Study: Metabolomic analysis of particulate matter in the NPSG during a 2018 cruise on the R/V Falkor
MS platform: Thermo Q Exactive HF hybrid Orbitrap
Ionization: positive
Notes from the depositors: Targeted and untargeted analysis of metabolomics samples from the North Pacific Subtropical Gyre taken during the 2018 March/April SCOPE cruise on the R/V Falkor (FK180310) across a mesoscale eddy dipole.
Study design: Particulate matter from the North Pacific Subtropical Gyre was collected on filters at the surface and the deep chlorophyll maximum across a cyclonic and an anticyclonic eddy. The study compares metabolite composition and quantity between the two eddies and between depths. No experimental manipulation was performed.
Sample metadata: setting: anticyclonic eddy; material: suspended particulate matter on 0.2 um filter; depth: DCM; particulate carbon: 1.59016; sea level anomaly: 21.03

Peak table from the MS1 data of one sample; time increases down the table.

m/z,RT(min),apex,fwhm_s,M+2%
172.170,4.96,4.1e4,6,-
147.984,4.99,5.6e4,32,-
167.118,4.99,5.4e4,14,-
232.191,4.99,4.8e4,13,-
206.139,5.02,1.7e5,25,-
240.142,5.02,6.4e4,5,-
297.132,5.02,5.7e4,12,-
426.270,5.02,5.7e4,24,-
98.097,5.02,5.6e4,18,-
139.086,5.02,5.2e4,40,-
234.170,5.02,4.8e4,5,-
137.133,5.02,4.4e4,6,-
112.084,5.03,7.8e4,440,-
310.222,5.03,5.2e4,22,-
460.291,5.03,5.1e4,5,-
117.103,5.03,4.6e4,7,-
237.112,5.05,5.2e4,15,-
198.113,5.06,6.0e4,10,-
106.066,5.06,5.8e4,55,-
228.131,5.08,6.5e4,75,-
480.280,5.08,5.5e4,9,-
214.107,5.08,5.1e4,10,-
317.160,5.08,5.0e4,27,-
223.097,5.09,5.2e4,21,-
87.056,5.09,5.1e4,9,-
142.123,5.09,5.0e4,17,-
268.155,5.09,5.0e4,14,-
281.175,5.09,4.9e4,14,-
429.005,5.11,7.0e4,15,-
409.263,5.11,5.0e4,11,-
113.071,5.14,4.7e4,5,-
151.144,5.16,1.8e5,14,-
384.109,5.16,1.0e5,25,-
394.208,5.16,5.5e4,7,-
77.073,5.16,5.1e4,8,-
99.092,5.16,4.8e4,10,-
326.056,5.17,2.4e5,19,-
401.125,5.17,2.2e5,14,-
197.122,5.17,1.3e5,15,-
452.286,5.17,6.1e4,8,-
283.116,5.17,5.8e4,13,-
325.164,5.17,5.5e4,11,-
346.259,5.17,5.4e4,9,-
362.181,5.17,5.2e4,26,-
462.307,5.17,4.8e4,6,-
93.041,5.19,6.9e4,56,-
140.107,5.19,6.9e4,65,-
96.089,5.19,6.3e4,30,-
338.181,5.19,5.7e4,9,-
196.116,5.22,8.0e4,21,-
284.149,5.22,6.2e4,19,-
182.118,5.22,5.6e4,13,-
267.122,5.22,5.2e4,25,-
162.113,5.23,2.3e5,25,-
225.149,5.23,8.3e4,427,-
137.060,5.23,6.5e4,32,-
147.081,5.23,5.9e4,11,-
187.144,5.23,5.9e4,13,-
311.148,5.23,4.7e4,13,-
209.117,5.28,1.5e5,463,-
280.264,5.28,9.3e4,412,-
313.143,5.28,5.8e4,11,-
167.118,5.28,4.6e4,7,-
221.117,5.29,6.1e4,65,-
336.326,5.29,5.8e4,25,-
450.306,5.29,5.5e4,5,-
354.051,5.29,5.2e4,11,-
359.206,5.29,4.9e4,11,-
184.064,5.31,2.8e5,15,-
177.091,5.34,8.0e4,411,-
466.265,5.34,6.6e4,101,-
159.117,5.34,5.8e4,19,-
167.107,5.35,2.6e5,457,-
228.092,5.35,1.2e5,10,-
157.170,5.35,8.3e4,27,-
367.029,5.35,5.5e4,7,-
227.091,5.35,5.5e4,6,-
153.102,5.35,5.1e4,7,-
184.105,5.37,6.4e4,69,-
139.030,5.38,2.1e5,15,-
207.102,5.38,7.1e4,190,-
189.123,5.38,6.7e4,13,-
244.191,5.38,6.3e4,30,-
116.052,5.40,2.2e5,15,-
135.117,5.40,1.1e5,466,-
139.087,5.40,6.8e4,34,-
141.055,5.40,6.6e4,12,-
406.207,5.40,6.5e4,14,-
152.082,5.40,6.0e4,22,-
173.117,5.40,6.0e4,11,-
127.112,5.40,5.8e4,22,-
232.191,5.40,5.1e4,6,-
460.291,5.40,4.8e4,8,-
199.097,5.41,2.0e5,419,-
391.284,5.41,1.1e5,343,-
197.154,5.41,1.1e5,338,-
241.154,5.41,1.0e5,392,-
253.180,5.41,8.2e4,206,-
222.149,5.41,6.0e4,22,-
108.081,5.41,5.9e4,67,-
268.155,5.41,5.8e4,11,-
237.112,5.41,5.0e4,9,-
139.112,5.43,2.4e5,483,-
234.170,5.43,6.4e4,8,-
212.136,5.43,5.6e4,7,-
240.142,5.46,7.1e4,19,-
235.133,5.46,6.6e4,7,-
240.123,5.46,6.4e4,11,-
203.092,5.46,5.7e4,8,-
301.127,5.46,5.0e4,9,-
197.117,5.47,2.2e5,355,-
169.050,5.47,8.8e4,183,-
335.190,5.47,8.4e4,423,-
242.150,5.47,8.2e4,17,-
185.154,5.47,7.0e4,185,-
446.275,5.49,7.3e4,83,-
165.988,5.49,6.4e4,10,-
247.167,5.49,6.3e4,10,-
159.117,5.49,6.0e4,7,-
492.280,5.49,6.0e4,22,-
183.077,5.49,5.8e4,5,-
137.107,5.49,5.6e4,7,-
426.270,5.49,4.7e4,5,-
179.107,5.50,3.0e5,457,-
225.112,5.50,1.9e5,449,-
95.025,5.50,1.6e5,489,-
267.159,5.50,1.5e5,78,-
183.016,5.50,1.2e5,19,-
119.992,5.50,9.0e4,16,-
151.148,5.50,8.4e4,359,-
207.138,5.50,7.8e4,341,-
167.143,5.50,6.9e4,281,-
113.071,5.50,5.1e4,6,-
285.030,5.52,9.8e4,197,-
94.547,5.52,9.8e4,27,-
294.155,5.52,9.0e4,274,-
165.128,5.52,8.1e4,424,-
418.280,5.52,8.1e4,35,-
149.133,5.52,7.8e4,368,-
273.170,5.52,7.3e4,24,-
343.174,5.52,7.1e4,187,-
409.262,5.52,6.9e4,8,-
346.259,5.52,6.6e4,18,-
110.072,5.54,1.7e5,418,-
283.283,5.54,6.5e4,33,-
301.165,5.55,1.3e5,425,-
105.045,5.55,6.7e4,8,-
136.076,5.55,6.5e4,63,-
341.158,5.55,6.2e4,48,-
263.168,5.55,5.6e4,9,-
276.144,5.57,2.1e5,433,-
119.086,5.57,1.7e5,165,-
273.133,5.57,9.6e4,429,-
152.057,5.57,9.4e4,29,-
357.191,5.57,8.8e4,258,-
271.116,5.57,7.3e4,68,-
295.191,5.57,6.9e4,7,-
420.223,5.57,6.4e4,13,-
187.144,5.57,5.8e4,18,-
244.191,5.57,5.3e4,6,-
125.096,5.58,2.8e5,444,-
283.154,5.58,1.4e5,436,-
223.133,5.58,1.2e5,459,-
341.196,5.58,1.2e5,390,-
329.158,5.58,9.9e4,226,-
209.154,5.58,8.6e4,425,-
327.180,5.58,8.4e4,309,-
289.165,5.58,8.3e4,36,-
179.143,5.58,7.6e4,383,-
191.107,5.58,7.3e4,246,-
267.122,5.58,6.4e4,8,-
251.985,5.58,6.0e4,50,-
170.089,5.60,1.0e5,332,-
86.097,5.60,9.4e4,49,-
297.132,5.60,6.4e4,15,-
101.108,5.60,5.5e4,14,-
454.265,5.61,7.3e4,39,-
259.154,5.61,4.9e4,14,-
141.066,5.63,2.6e5,20,-
269.175,5.63,1.2e5,399,-
194.129,5.63,1.1e5,12,-
275.149,5.63,7.6e4,280,-
259.118,5.63,7.5e4,231,-
388.269,5.63,7.2e4,42,-
138.100,5.63,7.0e4,8,-
240.123,5.63,6.7e4,18,-
62.073,5.63,6.4e4,11,-
450.306,5.63,6.4e4,20,-
268.154,5.63,6.4e4,24,-
96.089,5.63,6.1e4,28,-
173.117,5.63,5.1e4,8,-
193.122,5.64,2.1e5,445,-
87.094,5.64,1.6e5,22,-
306.155,5.64,1.1e5,292,-
117.756,5.64,9.3e4,18,-
118.419,5.64,9.0e4,17,-
297.170,5.64,8.8e4,245,-
315.180,5.64,8.6e4,392,-
284.149,5.64,6.5e4,53,-
93.041,5.64,6.4e4,45,-
